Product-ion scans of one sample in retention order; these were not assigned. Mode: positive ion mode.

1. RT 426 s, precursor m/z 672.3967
#Mass	abundance
97.1003	18
195.1413	11
197.1167	38
200.1068	21
228.1002	100
229.1028	16
243.9507	11
255.0989	13
345.1706	17
345.2238	11
362.6761	11
363.1811	15
442.2118	25
445.2885	40
446.3041	15
462.2364	13
474.8249	14
531.2875	13
555.3024	32
556.3128	11
573.3108	28
574.3219	22

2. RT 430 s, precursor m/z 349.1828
#Mass	abundance
119.0865	86
162.9051	56
177.1557	56
270.3195	100
271.3091	59
291.2592	59
332.2201	57
333.2796	46

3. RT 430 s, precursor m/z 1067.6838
#Mass	abundance
163.1066	5
222.0810	4
222.1166	6
277.1473	4
303.1863	6
362.9376	5
371.0591	4
389.1919	4
497.2238	4
498.0230	4
513.2487	4
580.2443	4
679.2080	4
688.4152	4
700.8266	5
708.2917	4
708.3804	100
709.3835	60
710.3792	16
711.3849	9
897.5284	5
981.6593	4

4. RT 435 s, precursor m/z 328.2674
#Mass	abundance
93.0280	2
107.0853	3
119.0838	7
131.0837	3
156.1305	3
157.0172	3
170.0439	3
182.1456	2
185.1706	3
189.1296	2
198.1892	3
234.1466	3
235.1435	3
286.1457	3
287.3220	2
294.2776	100
295.2797	25
296.2807	4
304.3031	3
311.2623	3
326.3036	14
328.2647	6

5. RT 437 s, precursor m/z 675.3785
#Mass	abundance
197.1176	7
205.0824	5
215.1061	5
228.1004	5
263.1444	6
329.2050	6
345.1773	5
348.2851	70
349.1750	100
349.2903	11
349.8061	5
350.1787	19
350.2900	8
362.2592	5
367.2122	5
382.2618	5
386.1822	5
468.2011	8
573.3129	10
581.2729	5
673.3812	9
673.4514	5

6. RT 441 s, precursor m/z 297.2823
#Mass	abundance
111.1144	86
123.1190	58
138.1360	65
147.0404	59
157.1398	55
161.0335	82
172.0826	65
184.0758	65
205.1227	61
205.2111	83
220.9440	63
228.9350	56
234.0650	63
235.2419	56
236.1341	54
245.1215	52
246.1540	52
257.1476	51
261.2589	62
279.2737	100
295.1931	58
295.7336	76

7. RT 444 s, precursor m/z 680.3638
#Mass	abundance
184.0969	23
226.9493	45
268.0890	24
301.1724	23
331.1507	39
333.9998	24
337.1318	24
338.6941	24
340.1279	26
341.2594	23
382.2732	24
383.2680	36
450.1922	26
468.1943	100
469.1970	58
480.2409	44
501.7429	26
565.7034	25
581.2860	30
581.3423	25
582.2850	36
678.3533	24

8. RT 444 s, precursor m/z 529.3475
#Mass	abundance
131.0814	72
187.1448	76
212.1247	78
228.1640	100
272.1729	82
281.8990	100
305.9197	100
331.6831	86
332.1473	88
337.2707	72
338.8883	70
358.6991	76
389.6629	92
397.1717	90
419.2715	94
445.3193	84
447.1651	86
452.5222	70
485.2861	86
513.1085	82
526.8098	76

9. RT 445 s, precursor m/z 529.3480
#Mass	abundance
219.0952	74
226.9450	88
246.0846	68
265.0422	67
279.1910	100
331.1361	67
333.1747	90
347.8431	78
370.2581	68
478.8840	68
527.3048	95

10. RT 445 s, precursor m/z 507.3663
#Mass	abundance
103.0607	14
105.0640	7
133.0531	11
147.0859	8
148.0745	100
149.0787	8
175.1453	7
186.0845	8
198.1303	9
236.1120	9
251.1509	27
252.1360	51
253.1391	34
380.7021	8
407.3511	9
439.2458	9
475.3325	91
476.3300	34
483.1926	9
499.2806	8
504.9135	13
505.3288	9

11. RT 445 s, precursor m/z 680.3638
#Mass	abundance
221.0854	18
263.1241	15
331.1977	17
336.3284	17
362.9071	13
382.2688	20
403.3679	13
436.1644	14
444.2071	15
468.1995	100
468.2549	16
469.1958	14
477.3477	14
480.3093	15
516.3509	13
549.3212	14
563.2831	15
565.8077	16
581.2870	24
582.2883	19
677.4866	15
678.4661	14

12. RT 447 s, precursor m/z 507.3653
#Mass	abundance
105.0694	18
130.0636	14
148.0757	77
149.0761	6
150.0797	11
177.0922	9
206.1870	7
226.9483	7
251.1514	32
252.1374	48
253.1403	12
253.8860	6
288.9237	7
296.2947	7
313.1582	7
340.1210	7
467.3127	7
475.3303	66
476.3293	11
477.3366	8
489.2101	7
507.3587	100

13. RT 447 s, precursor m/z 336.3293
#Mass	abundance
95.0857	9
109.1033	9
123.1160	9
128.1009	11
133.0983	12
135.1156	11
142.1187	16
147.1133	8
149.1314	13
156.1368	13
175.1473	17
193.0782	9
223.2038	13
224.1921	8
235.2425	10
250.2205	10
277.2725	8
301.2851	41
319.1782	9
319.2968	100
320.3017	13
320.3313	9

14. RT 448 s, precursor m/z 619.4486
#Mass	abundance
95.0508	66
128.9527	61
136.0801	69
158.9687	66
223.0729	76
252.9133	63
263.1172	60
267.1198	71
280.1943	82
327.1499	61
329.1690	60
333.0661	63
347.1274	73
390.2215	66
422.2893	65
484.3182	61
535.7062	74
552.3301	66
599.3617	61
616.4341	60
616.4952	66
617.4030	100

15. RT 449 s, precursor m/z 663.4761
#Mass	abundance
147.0426	7
207.2401	7
219.2104	7
226.9512	9
232.0925	8
271.1923	8
274.0382	8
278.1657	7
281.1346	7
308.1242	7
361.2479	10
375.1841	14
376.3166	100
377.3168	33
485.3349	9
485.6638	7
561.8714	7
575.0305	8
583.2546	10
614.9969	9
644.4689	9
660.4734	8

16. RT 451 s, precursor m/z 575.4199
#Mass	abundance
122.0235	67
123.0767	64
135.0741	64
157.0845	79
186.9924	76
226.9569	73
236.2399	67
256.1646	92
293.9282	60
309.1728	87
321.1686	59
348.2960	81
365.2426	71
382.2764	67
385.1811	65
386.0292	81
463.3276	75
507.8407	57
513.4241	62
557.1626	62
573.3222	86
573.4223	100

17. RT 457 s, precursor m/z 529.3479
#Mass	abundance
158.1969	81
191.0564	79
192.1226	87
215.0634	68
217.1203	65
250.9390	68
261.1524	81
270.8517	69
295.1825	71
345.1059	89
352.7312	73
387.2277	66
420.2430	100
432.2210	74
439.1507	69
476.5792	69
484.2223	68
495.2988	73
514.4405	71
522.1982	68
525.9939	77
527.3361	82

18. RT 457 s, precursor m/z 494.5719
#Mass	abundance
67.0751	19
118.0572	21
164.1219	16
170.0805	19
185.0383	16
196.9306	19
200.1502	16
213.0338	16
216.9180	13
226.9505	24
327.6868	16
355.2177	16
413.8128	13
417.2290	13
425.9131	16
428.8469	16
451.0551	17
455.3220	16
463.3416	13
464.2442	16
491.2950	14
494.5648	100

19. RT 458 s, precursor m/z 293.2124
#Mass	abundance
140.9736	37
143.0428	84
144.0481	37
153.1628	39
158.9636	100
161.0583	41
161.0937	34
180.1057	34
184.1212	33
203.1401	44
203.1855	40
213.8709	41
223.1352	33
226.9420	59
250.1447	33
254.1363	35
263.1112	35
265.1524	40
277.1770	52
291.1521	31
291.2146	82

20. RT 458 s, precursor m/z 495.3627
#Mass	abundance
142.1529	7
150.0822	9
163.0600	7
226.9521	12
235.1313	11
244.0376	8
253.1252	9
270.1409	8
287.1061	8
288.9148	11
349.2143	11
393.3137	7
397.1956	8
408.1027	7
431.1822	8
433.2641	8
437.2458	7
455.3169	12
464.2559	10
465.4037	7
480.4117	7
495.3557	100

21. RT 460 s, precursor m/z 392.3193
#Mass	abundance
108.0413	6
122.0568	8
150.0840	8
164.1039	6
178.1192	16
192.1353	7
206.1475	7
220.1642	27
221.1734	100
222.1768	19
236.1599	24
238.1741	14
249.2050	5
250.1752	51
251.1774	17
276.1918	7
290.2061	10
291.2104	8
332.2834	6
374.3011	51
375.3029	19
376.3114	6

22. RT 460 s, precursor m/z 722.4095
#Mass	abundance
154.1275	4
220.9315	5
222.1076	5
226.9510	5
241.1266	4
309.1246	5
355.2744	7
374.3007	10
376.3069	5
395.2819	5
413.1859	4
480.2477	15
510.2437	26
511.2445	8
524.6242	4
605.3141	7
608.3065	5
613.2698	4
623.3300	4
654.0432	4
688.2947	4
722.3994	100

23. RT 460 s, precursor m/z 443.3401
#Mass	abundance
109.1070	80
163.0752	85
174.0880	70
200.1160	76
225.1525	93
232.1528	70
243.9380	70
247.1692	94
285.2541	72
291.2998	91
301.1828	89
320.3452	100
327.2124	76
360.1368	80
376.2877	70
377.2999	74
378.2438	76
383.2694	65
396.1886	70
409.7609	67
412.7989	89
440.3253	85

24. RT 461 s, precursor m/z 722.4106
#Mass	abundance
200.1076	8
225.1407	7
250.0799	9
268.0923	8
355.2794	15
373.1958	10
374.2983	21
381.1882	11
420.2301	10
442.2507	8
480.2447	24
481.2434	8
489.4784	8
510.2451	100
511.2488	70
605.3224	13
606.3239	10
608.3215	9
623.3273	46
624.3210	21
625.3373	10
719.2938	8

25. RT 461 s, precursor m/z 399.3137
#Mass	abundance
95.0449	20
136.1126	21
142.1007	24
143.0835	23
173.0919	23
193.0930	21
193.7784	25
195.1106	23
198.1444	21
199.1066	20
200.1105	20
219.2368	27
225.1705	20
266.1646	20
319.2193	26
326.1029	28
351.2656	34
351.3055	21
352.2649	31
379.2958	64
380.3019	35
397.3070	100

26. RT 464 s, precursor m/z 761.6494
#Mass	abundance
119.0407	4
122.0542	7
136.0723	5
179.1293	7
260.1941	3
262.1754	58
263.1762	15
279.1932	7
293.1063	3
325.9660	3
337.2596	4
364.2465	4
390.3039	4
391.2315	5
392.3112	100
393.3178	28
394.3226	4
395.2783	8
408.2753	4
522.5881	4
543.2360	4
684.7897	4

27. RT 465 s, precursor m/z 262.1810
#Mass	abundance
95.0818	100
135.0517	83
135.0857	92
171.0810	75
171.9986	72
179.9615	75
194.1109	68
195.9510	89
204.0915	66
205.1906	81
209.1555	81
231.1350	92
244.9307	87
259.2769	89
260.1718	96
260.2841	62

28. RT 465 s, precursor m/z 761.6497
#Mass	abundance
107.9872	5
150.0626	7
159.0890	6
192.1352	6
193.1333	4
221.1712	5
235.1832	4
260.1558	6
262.1780	65
263.1799	7
279.1850	9
306.2436	4
355.2657	5
363.1573	5
374.2971	7
375.3038	6
392.2170	5
392.2447	6
392.3115	100
392.3826	4
393.3159	20
395.2724	8

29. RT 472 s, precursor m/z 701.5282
#Mass	abundance
158.9635	82
165.1226	58
183.1125	60
200.1019	53
228.0945	81
299.2653	53
313.2776	53
337.1136	78
339.2621	55
342.1932	55
351.2778	60
362.9240	67
373.2168	56
374.3052	100
375.3044	66
378.1896	73
431.9181	100
432.2780	60
554.7551	59
641.2787	60
685.1078	55
699.8096	66

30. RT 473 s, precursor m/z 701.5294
#Mass	abundance
125.0564	42
158.9675	81
226.9488	64
247.1410	53
307.2544	50
342.2307	39
373.0206	39
374.3054	100
375.3026	68
389.6982	48
408.2995	42
417.2402	42
496.7619	46
498.8893	41
542.5729	58
566.8827	40
629.4185	42
653.3254	51
669.9230	45
671.2374	40
691.0334	45
699.5514	44

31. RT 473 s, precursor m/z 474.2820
#Mass	abundance
202.1681	96
203.0946	100
220.9729	89
361.2745	87
361.8839	81
390.2805	54
403.1386	61
409.1486	74
442.2500	67
445.2227	94
455.1000	72
463.2119	72
472.2731	72
472.3813	69

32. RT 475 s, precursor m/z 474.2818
#Mass	abundance
159.1113	59
179.1050	66
179.1343	77
184.0479	69
191.1079	74
200.9555	61
209.1920	100
227.2175	61
275.1753	72
280.1901	87
283.1531	80
289.1596	62
316.8842	62
336.3240	66
342.8859	71
354.3727	82
369.1360	64
373.1237	82
374.3011	59
381.3112	69
393.3089	61
407.3583	59

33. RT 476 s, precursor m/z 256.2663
#Mass	abundance
97.1010	57
102.0922	100
116.1056	52
122.1510	52
123.0170	61
125.0764	57
141.0916	56
143.1107	55
155.1000	52
171.1199	68
211.2069	53
212.9548	53
213.1407	53
214.1269	53
215.1095	53
218.2209	61
223.9354	52
229.2263	55
231.0440	55
235.9467	60
245.1455	68
254.2408	53

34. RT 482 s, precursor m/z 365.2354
#Mass	abundance
132.0357	26
139.0119	28
151.1398	22
158.9643	20
160.8967	22
234.1618	22
236.1671	20
242.2189	21
249.1791	27
261.1803	60
278.2384	23
279.1928	60
284.2835	21
286.3144	32
287.3220	22
306.2053	23
321.2015	100
322.2057	69
329.1976	34
331.7267	25
361.2398	23
363.2944	28

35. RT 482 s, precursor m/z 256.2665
#Mass	abundance
112.1151	73
133.1039	86
190.1657	84
213.0741	69
220.1217	100

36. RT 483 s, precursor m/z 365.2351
#Mass	abundance
157.0325	2
189.1574	2
194.1585	2
198.0719	2
226.9455	4
249.1446	2
261.1799	7
274.1572	2
279.1945	18
280.1952	3
281.2151	2
285.7626	2
297.2483	3
300.9210	2
307.2622	2
314.0856	2
318.0026	3
321.2032	14
322.2056	7
363.2447	2
363.3041	6
365.2302	100

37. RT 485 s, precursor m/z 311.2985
#Mass	abundance
107.9688	8
115.0766	9
115.1129	7
137.1294	7
151.0716	7
175.1535	6
195.0692	9
221.1539	8
235.1409	10
292.1638	7
294.2804	7
296.2915	6
309.1315	15
311.2947	100

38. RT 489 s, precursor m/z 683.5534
#Mass	abundance
270.9791	2
311.9405	3
349.8023	3
350.2519	3
350.7634	3
351.2838	11
353.0858	3
353.2640	100
353.3483	3
354.2683	28
355.2710	7
491.1620	3
525.2812	3
597.3182	3
599.3613	3
605.7470	3
618.4542	3
635.1596	2
637.2480	3
659.2612	4
680.2354	3
680.3109	3

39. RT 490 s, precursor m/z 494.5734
#Mass	abundance
133.0394	49
135.1252	58
173.9831	59
226.9548	43
260.2106	57
288.9184	54
307.1048	59
313.1300	50
313.2004	53
327.2363	76
327.7333	66
331.2155	39
344.8690	47
349.2108	47
389.2549	46
415.2186	91
445.7988	62
452.1841	58
454.2985	55
461.3083	47
492.2233	43
492.3319	100

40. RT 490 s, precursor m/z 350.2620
#Mass	abundance
110.1074	55
112.0267	38
150.0921	42
187.1505	40
201.1170	45
203.1062	40
233.2188	39
236.1459	61
239.2421	38
272.2881	45
295.1983	47
299.2553	40
304.2166	42
307.2165	54
313.2004	42
313.2685	100
314.2828	42
321.2368	40
326.2685	45
335.2978	89
336.3031	40
348.2851	52

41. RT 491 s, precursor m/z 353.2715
#Mass	abundance
109.1033	27
152.0005	32
194.1311	24
203.1408	28
205.1600	24
218.0896	24
235.1291	52
243.1252	26
269.2528	28
273.1830	26
276.9130	28
296.8268	35
299.2699	27
321.3126	24
331.2097	28
333.1432	26
335.2915	52
336.2931	26
338.3512	28
340.9225	28
350.2689	32
351.2789	100

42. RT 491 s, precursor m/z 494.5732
#Mass	abundance
93.0705	7
177.1589	6
212.1606	6
217.1882	6
226.9473	12
233.0918	6
235.1352	6
242.2817	6
255.1282	7
262.9218	9
263.1187	7
270.3055	6
288.9244	7
323.7217	6
327.1112	8
356.9084	7
376.1578	6
410.9236	6
452.3250	7
491.2650	8
492.5539	6
494.5672	100

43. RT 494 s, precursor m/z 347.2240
#Mass	abundance
104.0586	10
110.0365	12
121.0624	11
151.0977	29
161.1265	11
179.1013	10
192.1112	45
193.1195	13
205.1154	14
221.1103	14
222.0958	12
233.1091	11
247.1306	59
248.1323	19
249.1352	10
276.1353	12
306.1600	11
313.1508	10
315.2218	15
315.6990	10
345.1991	31
345.2367	100

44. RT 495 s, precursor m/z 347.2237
#Mass	abundance
59.9430	10
117.9379	14
119.0841	15
123.1163	11
152.9657	10
190.8358	13
192.1089	13
214.9140	12
224.0983	16
235.0365	14
235.1287	16
239.2315	11
247.1286	49
248.1306	30
250.1475	11
271.2711	10
276.1320	12
289.9152	11
313.0765	11
313.1575	14
327.2536	12
345.2387	100

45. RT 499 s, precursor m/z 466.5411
#Mass	abundance
98.0586	51
174.9531	62
185.9868	49
194.1886	57
211.0857	52
216.0742	53
240.8887	72
249.9275	56
254.1459	57
285.2374	56
308.6832	60
312.6685	57
353.1718	62
363.8595	53
400.6741	70
404.2038	70
417.9970	77
432.7791	53
444.7401	57
448.3859	86
449.3742	94
450.3835	100

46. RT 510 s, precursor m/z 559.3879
#Mass	abundance
123.0789	29
128.9549	33
175.0979	28
179.0575	26
205.0765	30
217.1903	25
226.9518	31
255.1851	19
288.9346	33
293.2564	33
301.2242	28
307.1324	28
356.9183	27
366.2438	26
375.2575	28
451.2149	25
479.2629	27
494.3959	25
556.2845	24
559.3817	100

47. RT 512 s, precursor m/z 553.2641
#Mass	abundance
107.0852	92
157.0994	76
171.0679	76
207.1711	75
226.9479	82
263.2080	88
273.8961	69
279.1820	73
298.8831	76
298.9520	100
306.8463	78
355.4194	80
403.8195	73
405.1805	69
437.7702	73
441.4007	90
452.8397	86
485.8649	73
529.8295	71
544.9632	84
550.4283	78
551.3829	63

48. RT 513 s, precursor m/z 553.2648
#Mass	abundance
147.1100	66
158.9711	65
167.1416	51
215.1857	58
226.9600	100
255.1686	57
280.9909	61
307.1220	51
406.2531	81
419.1812	73
441.3090	49
443.2470	49
451.2192	66
507.1163	49
511.1178	58
518.3882	61
520.9881	71
521.4380	59
532.4081	68
533.2806	49
535.4523	91
551.4043	82

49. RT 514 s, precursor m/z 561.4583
#Mass	abundance
107.0853	40
148.9238	45
177.1079	38
184.0753	45
184.1401	43
192.0423	40
221.1121	38
227.1280	40
257.2043	53
261.2131	46
288.1829	43
288.9327	43
329.1904	42
356.9109	43
434.3290	60
443.3098	48
491.1044	43
494.2146	39
522.5885	47
530.7693	39
558.4226	40
559.3875	100

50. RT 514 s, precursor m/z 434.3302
#Mass	abundance
107.0791	87
161.0886	94
176.0737	87
199.1542	79
222.1610	74
226.9540	94
301.2036	74
309.1589	83
318.8686	79
365.2652	53
367.1815	98
382.8683	85
409.7408	100

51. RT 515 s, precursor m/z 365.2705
#Mass	abundance
112.1215	9
123.0415	8
137.0541	7
149.0915	13
158.9576	11
170.1037	8
222.0900	8
222.1593	12
223.1621	9
234.1132	8
235.1620	9
237.1411	8
250.8410	9
263.1601	100
310.7009	8
311.6770	9
334.7172	8
347.2518	14
349.2517	8
363.1588	9
363.3207	8
365.2670	70

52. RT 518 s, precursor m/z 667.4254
#Mass	abundance
158.9652	5
170.1010	5
204.0859	6
226.9466	7
274.2081	6
279.1855	8
288.2066	6
304.2253	7
307.2302	5
318.1782	7
319.1833	7
330.2057	5
336.1921	41
337.1970	6
339.2884	6
353.1980	7
354.2046	100
355.2099	22
383.3056	8
499.0672	5
665.3992	9
665.4451	7

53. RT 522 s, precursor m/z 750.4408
#Mass	abundance
107.0831	8
128.9503	8
136.0474	8
263.1143	9
356.2379	8
359.0949	8
381.0359	8
396.1884	9
420.3276	9
430.9174	10
453.1192	8
538.2911	13
539.2802	13
651.3632	12
652.3591	13
659.2248	9
673.9473	15
685.4410	9
704.2338	9
748.5200	8
748.9072	10
750.4327	100

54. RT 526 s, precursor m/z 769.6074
#Mass	abundance
152.0687	4
226.9481	5
275.1264	4
296.8600	3
339.2860	100
339.3456	4
340.2881	21
342.3230	3
344.0265	3
420.8749	3
453.2978	22
454.2957	7
463.1223	3
466.5381	3
517.2243	4
540.2715	3
566.8818	6
613.3735	4
616.3298	3
656.8104	3
742.4904	4
766.4078	4

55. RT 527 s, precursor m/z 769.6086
#Mass	abundance
177.2217	5
187.1475	5
226.9515	7
338.2766	5
339.2848	100
340.2875	40
377.3191	5
380.3214	5
413.2978	6
415.2585	5
427.3057	5
437.1332	5
449.2129	5
453.2947	16
454.3009	7
485.3167	5
495.7110	6
568.3290	6
602.7131	5
700.2095	5
766.6663	5
767.4132	7

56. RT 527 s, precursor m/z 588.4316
#Mass	abundance
124.8762	82
153.0913	75
173.1123	84
247.1660	75
263.1208	86
272.8825	75
276.1274	72
277.1769	74
279.1920	77
304.2243	100
385.1498	79
401.6825	91
404.2716	75
407.8251	81
436.8087	74
446.2907	72
488.3600	72
517.2737	79
518.3362	72
528.9639	72
541.3079	79
570.4092	89

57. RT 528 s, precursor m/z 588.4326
#Mass	abundance
107.0544	58
134.0531	39
178.0840	38
179.1934	39
194.1054	46
258.0381	45
264.1292	46
264.2780	41
275.2122	43
277.1771	38
278.2020	67
304.2238	100
305.2180	58
320.2242	41
334.2256	39
357.1967	48
369.1483	39
374.2707	85
376.2401	42
377.2553	43
434.2856	52
446.2889	67

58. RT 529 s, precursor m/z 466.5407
#Mass	abundance
148.8531	32
208.2081	100
209.2041	35
236.1973	38
239.7343	38
242.2838	42
269.2415	35
317.1784	42
341.7260	36
365.1394	30
371.1503	34
383.1675	31
401.1627	33
402.3005	35
414.3687	30
423.2375	30
425.1643	35
426.1580	40
432.3850	59
436.2284	32
461.4567	30
464.4092	57

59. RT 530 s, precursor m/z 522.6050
#Mass	abundance
95.0855	100
111.0447	68
141.0678	69
149.1179	65
179.1504	80
221.1353	55
223.0753	62
252.8714	58
263.2593	62
269.3069	55
271.3095	71
315.2990	54
320.8579	57
405.8654	57
454.3058	54
469.7628	55
489.3056	57
489.4322	43
508.6854	54
520.3060	66
520.3812	100
520.5920	45

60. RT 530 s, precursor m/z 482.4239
#Mass	abundance
139.1078	7
196.2038	22
197.2105	8
208.2047	82
209.2094	26
210.2133	9
224.2094	8
226.2156	14
228.2628	7
268.2170	8
402.3726	14
403.3718	8
414.1393	8
414.3851	8
415.3662	13
432.3781	9
446.3966	17
447.3869	13
464.4062	100
465.4100	49
478.1996	7
480.5472	31

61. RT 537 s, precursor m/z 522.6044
#Mass	abundance
121.1040	62
167.0979	62
168.9969	86
209.2274	62
270.3118	100
317.9273	59
345.2087	61
389.8005	71
407.3671	59
421.2832	58
436.3805	64
438.9079	62
440.2182	62
453.2000	59
453.8145	59
465.6656	58
478.3396	68
485.2774	65
505.4089	65
506.4083	58
520.3406	64
520.6155	65

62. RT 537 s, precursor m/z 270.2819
#Mass	abundance
205.8383	78
214.2115	100
223.1530	98
229.2386	98
239.1526	98

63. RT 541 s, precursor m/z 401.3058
#Mass	abundance
133.0953	26
143.9620	22
155.0851	23
171.0782	26
173.0913	49
187.1093	24
191.1020	60
213.1203	23
213.1640	23
221.0437	31
243.0805	26
261.1324	22
301.2124	26
356.2677	24
363.2025	24
367.3412	22
372.3095	22
378.7817	23
382.2956	23
390.2285	24
399.2096	39
399.3174	100

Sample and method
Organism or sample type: Cyanobacteria
Acquired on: maXis
Preparation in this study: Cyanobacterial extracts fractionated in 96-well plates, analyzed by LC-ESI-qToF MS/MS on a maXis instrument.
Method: LC-ESI-qToF MS/MS, maXis
Project: Cyanobacteria
Repository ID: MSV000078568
